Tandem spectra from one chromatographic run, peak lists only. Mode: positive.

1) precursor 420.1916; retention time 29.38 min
#1 420.1870  100
#2 363.2452  79
#3 381.2299  58
#4 345.1386  53
#5 386.1298  50
#6 222.9160  47
#7 360.8586  47
#8 363.8944  46
#9 398.7624  46
#10 288.0159  45

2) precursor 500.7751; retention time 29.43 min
#1 184.0698  100
#2 361.2704  86
#3 384.2370  58
#4 369.3618  57
#5 215.0159  53
#6 395.8571  52
#7 179.0422  49
#8 500.7686  48
#9 435.7730  46
#10 463.2574  45

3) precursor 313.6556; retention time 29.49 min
#1 209.1123  100
#2 267.7341  98
#3 186.9315  97
#4 277.8458  94
#5 253.0651  88
#6 211.9919  83
#7 242.0313  81
#8 290.9024  81
#9 311.1896  81
#10 248.1263  78

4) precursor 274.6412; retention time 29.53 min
#1 234.9482  100
#2 240.0962  41
#3 251.1365  39
#4 184.0746  34
#5 198.9293  31
#6 209.9469  31
#7 181.0249  30
#8 257.9623  30
#9 241.0360  27
#10 216.9363  27

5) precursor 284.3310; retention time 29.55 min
#1 118.9149  100
#2 118.9501  81
#3 265.7753  79
#4 252.9160  74
#5 217.1001  69
#6 234.9467  69
#7 268.3164  69
#8 175.0314  61
#9 216.8716  61
#10 222.0442  61

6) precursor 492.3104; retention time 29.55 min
#1 184.0709  100
#2 490.2939  46
#3 330.0579  45
#4 447.0110  45
#5 457.2599  44
#6 289.0193  42
#7 330.8857  38
#8 339.2243  38
#9 240.8845  37
#10 166.0577  36

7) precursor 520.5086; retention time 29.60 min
#1 480.4808  100
#2 500.4887  59
#3 444.8192  53
#4 507.5384  53
#5 474.0193  51
#6 499.1107  48
#7 208.0035  47
#8 365.1589  47
#9 507.4704  45
#10 507.5208  43

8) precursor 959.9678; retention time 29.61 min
#1 959.9716  100
#2 537.8805  36
#3 879.2643  31
#4 645.1826  31
#5 791.6783  29
#6 749.8803  27
#7 626.7693  24
#8 104.1236  24
#9 252.1893  24
#10 435.1802  24

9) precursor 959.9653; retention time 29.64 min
#1 959.9550  100
#2 929.5214  28
#3 778.7072  24
#4 915.2390  20
#5 878.7046  18
#6 898.1566  18
#7 133.1063  16
#8 845.4333  15
#9 850.6739  15
#10 881.0817  15

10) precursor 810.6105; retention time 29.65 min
#1 184.0718  100
#2 807.5478  47
#3 730.5940  42
#4 179.9883  38
#5 549.4772  38
#6 185.0791  36
#7 764.2589  33
#8 514.2618  32
#9 596.1584  32
#10 705.3187  32

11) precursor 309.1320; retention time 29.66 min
#1 309.1296  100
#2 273.9084  34
#3 118.9197  33
#4 284.1216  32
#5 111.0130  30
#6 299.9037  30
#7 176.9704  29
#8 192.1186  29
#9 242.9081  29
#10 276.1377  29

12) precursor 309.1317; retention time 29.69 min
#1 309.1321  100
#2 133.0372  10
#3 306.8857  10
#4 240.1010  10
#5 275.1436  10
#6 179.0527  9
#7 271.0132  9
#8 247.0992  9
#9 238.0533  8
#10 161.1009  8

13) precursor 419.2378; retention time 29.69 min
#1 419.2379  100
#2 399.7913  58
#3 282.9092  46
#4 313.1632  46
#5 366.8628  46
#6 374.1002  46
#7 138.9875  44
#8 375.2626  42
#9 408.8835  42
#10 417.2355  42

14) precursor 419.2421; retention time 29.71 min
#1 419.2442  100
#2 381.8008  22
#3 360.9227  20
#4 398.8694  20
#5 356.0209  19
#6 375.8792  18
#7 407.7545  18
#8 408.7750  18
#9 297.2704  17
#10 376.1646  16

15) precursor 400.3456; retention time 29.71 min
#1 311.1888  100
#2 319.1906  74
#3 343.1944  64
#4 339.2168  61
#5 337.2010  60
#6 261.1435  52
#7 310.3070  51
#8 365.6907  46
#9 398.1986  46
#10 270.9870  46

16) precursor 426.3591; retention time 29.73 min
#1 426.3561  100
#2 290.9421  23
#3 305.0143  18
#4 396.3357  18
#5 282.8857  18
#6 192.0852  16
#7 113.8698  16
#8 261.1595  15
#9 341.0868  15
#10 324.0914  14

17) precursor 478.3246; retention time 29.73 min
#1 478.3247  100
#2 434.2424  44
#3 389.6502  33
#4 313.3426  30
#5 123.1127  29
#6 445.8214  29
#7 366.8665  25
#8 395.2596  25
#9 417.8340  25
#10 238.9038  25

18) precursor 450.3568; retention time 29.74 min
#1 450.3579  100
#2 381.9794  34
#3 408.7709  33
#4 401.2994  32
#5 319.6926  30
#6 410.1470  30
#7 341.6599  29
#8 95.0843  27
#9 388.3403  27
#10 404.2606  27

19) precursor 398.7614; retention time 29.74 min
#1 337.2074  100
#2 267.1205  88
#3 386.7706  83
#4 311.1905  57
#5 341.1934  42
#6 341.8805  39
#7 338.2137  38
#8 383.3369  38
#9 350.0653  36
#10 379.0624  36

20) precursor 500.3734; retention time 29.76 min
#1 500.3680  100
#2 415.2004  28
#3 497.2416  26
#4 365.6602  25
#5 401.3593  23
#6 108.0970  22
#7 462.5258  22
#8 406.1981  21
#9 212.1389  21
#10 248.9814  21

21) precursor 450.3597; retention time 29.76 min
#1 450.3545  100
#2 394.7585  35
#3 239.0084  31
#4 432.8845  31
#5 413.3023  30
#6 351.7379  29
#7 405.1488  28
#8 427.3493  27
#9 311.2028  27
#10 427.2680  26

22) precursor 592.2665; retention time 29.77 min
#1 475.9646  100
#2 223.0050  83
#3 335.1818  83
#4 555.1579  83
#5 310.1408  82
#6 503.2902  70
#7 550.4966  70
#8 531.3281  68
#9 410.9086  67
#10 441.8669  63

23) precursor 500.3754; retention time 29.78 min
#1 500.3734  100
#2 410.0589  33
#3 285.1380  30
#4 462.7443  30
#5 175.1524  29
#6 302.9589  28
#7 123.0798  28
#8 147.1327  28
#9 289.1341  27
#10 372.1110  26

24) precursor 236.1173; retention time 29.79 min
#1 236.1183  100
#2 219.1793  38
#3 197.9388  27
#4 214.9490  22
#5 224.9216  22
#6 223.9416  21
#7 217.9412  20
#8 177.9053  20
#9 197.0279  20
#10 202.9527  19

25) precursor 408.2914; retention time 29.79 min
#1 293.1744  100
#2 329.2048  84
#3 163.0224  58
#4 114.0568  49
#5 313.2137  48
#6 386.2534  48
#7 184.0689  47
#8 311.1864  45
#9 313.1931  45
#10 149.0613  45

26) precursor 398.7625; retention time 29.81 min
#1 398.7605  100
#2 312.1931  95
#3 339.2216  95
#4 337.1971  88
#5 311.1919  66
#6 331.2128  64
#7 388.2664  64
#8 295.9531  63
#9 124.9999  59
#10 285.1314  56

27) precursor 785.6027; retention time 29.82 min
#1 184.0711  100
#2 782.5609  33
#3 104.1297  28
#4 512.2746  26
#5 739.3478  26
#6 185.0846  25
#7 711.7118  24
#8 782.5741  24
#9 146.9808  24
#10 322.2045  24

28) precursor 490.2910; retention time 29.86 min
#1 490.2888  100
#2 431.2148  81
#3 146.9821  37
#4 429.8531  36
#5 285.2284  31
#6 176.9887  29
#7 473.3739  28
#8 338.2906  26
#9 469.4753  26
#10 429.9727  26

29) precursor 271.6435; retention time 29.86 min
#1 228.9826  100
#2 184.0749  78
#3 136.9322  73
#4 224.0932  72
#5 254.1283  69
#6 221.1411  65
#7 240.9367  65
#8 213.0232  62
#9 263.1351  61
#10 223.0436  60

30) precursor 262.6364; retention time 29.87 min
#1 184.0715  100
#2 261.1341  96
#3 104.1103  94
#4 210.9758  84
#5 112.9903  79
#6 250.8961  66
#7 236.9656  61
#8 245.1217  61
#9 139.0275  58
#10 226.1519  57

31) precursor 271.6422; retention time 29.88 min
#1 254.1331  100
#2 162.9488  44
#3 136.9312  40
#4 230.9859  38
#5 158.0342  37
#6 235.1234  33
#7 224.2333  33
#8 233.1063  32
#9 135.9823  31
#10 152.0084  31

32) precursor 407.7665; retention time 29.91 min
#1 385.7456  100
#2 311.1923  74
#3 293.1790  69
#4 385.2797  60
#5 323.2654  38
#6 239.9471  34
#7 376.1996  34
#8 381.3311  34
#9 387.7924  34
#10 328.1747  33

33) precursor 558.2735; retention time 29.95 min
#1 490.2971  100
#2 491.2845  67
#3 431.2109  58
#4 432.2044  56
#5 439.7885  56
#6 508.6808  48
#7 144.0712  46
#8 233.0579  46
#9 502.1051  44
#10 292.1311  41

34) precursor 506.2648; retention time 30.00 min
#1 506.2699  100
#2 340.8894  53
#3 480.7321  49
#4 346.8740  47
#5 503.1887  47
#6 104.1115  46
#7 415.4850  46
#8 449.8285  44
#9 205.1344  43
#10 372.1921  43

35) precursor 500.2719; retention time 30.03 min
#1 500.2716  100
#2 490.2817  51
#3 184.1091  40
#4 436.7329  40
#5 457.7108  40
#6 420.1958  36
#7 408.8761  36
#8 419.7433  36
#9 185.1373  34
#10 240.1352  34

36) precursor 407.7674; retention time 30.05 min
#1 293.1846  100
#2 311.1910  80
#3 256.8460  58
#4 165.0470  49
#5 124.9976  48
#6 306.6978  44
#7 394.2526  44
#8 394.7556  43
#9 157.1580  42
#10 163.0148  42

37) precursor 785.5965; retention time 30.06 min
#1 184.0710  100
#2 146.9839  51
#3 758.8637  34
#4 209.1061  31
#5 185.0789  29
#6 766.7996  29
#7 728.6057  29
#8 590.7565  28
#9 758.5241  28
#10 758.8144  28

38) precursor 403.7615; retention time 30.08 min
#1 311.1901  100
#2 293.1772  92
#3 394.7485  90
#4 383.8478  70
#5 270.2729  69
#6 121.1003  58
#7 374.4509  56
#8 355.8677  55
#9 214.0725  54
#10 343.2020  53

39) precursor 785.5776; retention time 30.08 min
#1 184.0700  100
#2 783.5682  65
#3 506.2618  46
#4 782.5666  45
#5 126.8318  44
#6 572.1820  43
#7 614.2722  43
#8 739.9918  43
#9 139.1120  41
#10 104.1074  40

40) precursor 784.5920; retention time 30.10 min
#1 184.0739  100
#2 368.3383  46
#3 475.1408  44
#4 295.7580  42
#5 702.9536  40
#6 235.1386  38
#7 365.2232  38
#8 637.2061  36
#9 133.0831  35
#10 185.0788  35

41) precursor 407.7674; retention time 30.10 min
#1 293.1771  100
#2 385.7529  82
#3 394.7524  68
#4 184.0720  48
#5 386.7579  48
#6 385.2739  43
#7 327.1847  36
#8 294.1836  34
#9 311.1927  34
#10 104.1073  33

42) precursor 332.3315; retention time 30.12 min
#1 332.3297  100
#2 270.9281  48
#3 184.0711  39
#4 280.2432  39
#5 302.8167  38
#6 283.1701  37
#7 283.2471  34
#8 297.7686  34
#9 281.1460  33
#10 258.0358  30

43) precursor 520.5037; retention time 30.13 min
#1 184.0738  100
#2 489.8906  50
#3 499.0301  49
#4 422.2191  46
#5 442.8580  46
#6 485.7710  46
#7 319.0282  44
#8 507.4980  44
#9 217.0734  43
#10 498.5022  43

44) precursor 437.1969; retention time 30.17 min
#1 437.1944  100
#2 348.1306  46
#3 297.1383  46
#4 358.8601  44
#5 353.6785  42
#6 394.7548  42
#7 387.8673  40
#8 292.7705  39
#9 385.7672  37
#10 392.8726  34

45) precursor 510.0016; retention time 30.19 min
#1 184.0796  100
#2 418.0954  38
#3 406.7042  37
#4 137.0978  37
#5 432.8483  35
#6 467.0624  33
#7 58.0504  33
#8 180.9580  33
#9 364.8327  32
#10 503.2468  32

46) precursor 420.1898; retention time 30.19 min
#1 420.1931  100
#2 189.0826  36
#3 399.4107  34
#4 321.2633  34
#5 382.7503  34
#6 417.2339  33
#7 336.1917  32
#8 301.8942  32
#9 398.7632  32
#10 385.7555  31

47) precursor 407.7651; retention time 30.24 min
#1 312.1951  100
#2 311.1907  94
#3 385.7639  87
#4 331.2318  52
#5 394.7633  50
#6 237.0604  42
#7 309.8784  40
#8 336.8805  39
#9 387.1111  39
#10 395.7503  39

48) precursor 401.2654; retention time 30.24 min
#1 337.2057  100
#2 311.1839  77
#3 339.2265  66
#4 401.2597  45
#5 388.7614  44
#6 319.1937  41
#7 351.1826  38
#8 357.2289  35
#9 387.7726  34
#10 281.1661  33

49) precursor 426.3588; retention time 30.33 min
#1 426.3552  100
#2 371.2285  54
#3 334.1201  27
#4 380.2682  25
#5 386.7948  24
#6 121.0981  23
#7 379.7798  23
#8 186.0081  22
#9 226.1492  22
#10 329.8883  22

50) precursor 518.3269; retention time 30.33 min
#1 516.3065  100
#2 184.0733  91
#3 124.9940  79
#4 515.2841  69
#5 518.3309  67
#6 509.2910  58
#7 481.7614  57
#8 508.0100  56
#9 261.0283  52
#10 507.5160  52

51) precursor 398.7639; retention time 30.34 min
#1 321.2151  100
#2 163.0168  77
#3 331.2140  59
#4 397.1801  59
#5 295.2525  57
#6 379.8922  50
#7 336.0384  48
#8 106.9919  47
#9 359.3724  47
#10 311.1954  46

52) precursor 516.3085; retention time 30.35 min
#1 516.3019  100
#2 184.0766  58
#3 104.1094  34
#4 144.0807  33
#5 368.8578  29
#6 493.2122  29
#7 393.8581  28
#8 513.3464  28
#9 446.2410  27
#10 264.2668  27

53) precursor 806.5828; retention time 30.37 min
#1 184.0754  100
#2 142.0851  43
#3 653.7515  41
#4 148.9885  40
#5 804.5326  37
#6 550.5019  35
#7 766.8827  34
#8 368.2394  32
#9 601.5739  31
#10 630.2237  29

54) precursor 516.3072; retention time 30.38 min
#1 457.2332  100
#2 398.4098  61
#3 210.2150  54
#4 475.1288  53
#5 184.0713  52
#6 400.9182  52
#7 153.1188  49
#8 121.1047  47
#9 146.9824  46
#10 403.8100  46

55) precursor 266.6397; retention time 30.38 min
#1 136.9294  100
#2 184.0748  95
#3 240.0989  90
#4 216.9539  81
#5 153.9146  80
#6 104.1278  73
#7 104.1115  71
#8 95.0806  70
#9 124.9992  67
#10 225.1427  65

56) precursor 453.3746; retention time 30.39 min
#1 311.2618  100
#2 453.3776  31
#3 216.0615  25
#4 312.2629  22
#5 280.2619  19
#6 343.2394  19
#7 119.0804  17
#8 154.9425  17
#9 334.2258  16
#10 135.1282  16

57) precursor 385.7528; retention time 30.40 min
#1 311.1883  100
#2 329.1936  74
#3 309.1757  59
#4 331.2148  55
#5 320.1523  49
#6 349.0327  47
#7 221.1801  44
#8 124.9953  43
#9 292.6888  41
#10 354.8783  41

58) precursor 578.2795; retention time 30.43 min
#1 578.2723  100
#2 198.9665  54
#3 267.1515  40
#4 399.9467  37
#5 435.1934  35
#6 463.7800  35
#7 259.9722  34
#8 573.1809  32
#9 576.3569  31
#10 242.1019  30

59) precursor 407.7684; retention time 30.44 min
#1 394.7540  100
#2 385.2290  76
#3 385.7613  74
#4 311.1857  73
#5 329.1957  66
#6 386.2863  54
#7 231.1008  49
#8 363.8073  49
#9 396.2016  49
#10 399.9467  48

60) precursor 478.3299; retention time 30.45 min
#1 478.3275  100
#2 476.3003  77
#3 276.0944  57
#4 341.2633  57
#5 394.8330  52
#6 424.2237  52
#7 179.1140  48
#8 184.0792  47
#9 441.2402  47
#10 214.0955  46

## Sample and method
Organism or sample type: Mus musculus
Mass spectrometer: maXis
Study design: Mass spectrometry of mouse samples from a maternal immune stimulation model of autism. Samples cover feces, intestine, cecum, brain and serum, plus plant feed and control runs.
Material: brain
Study: Autism MIA mouse model 20140808
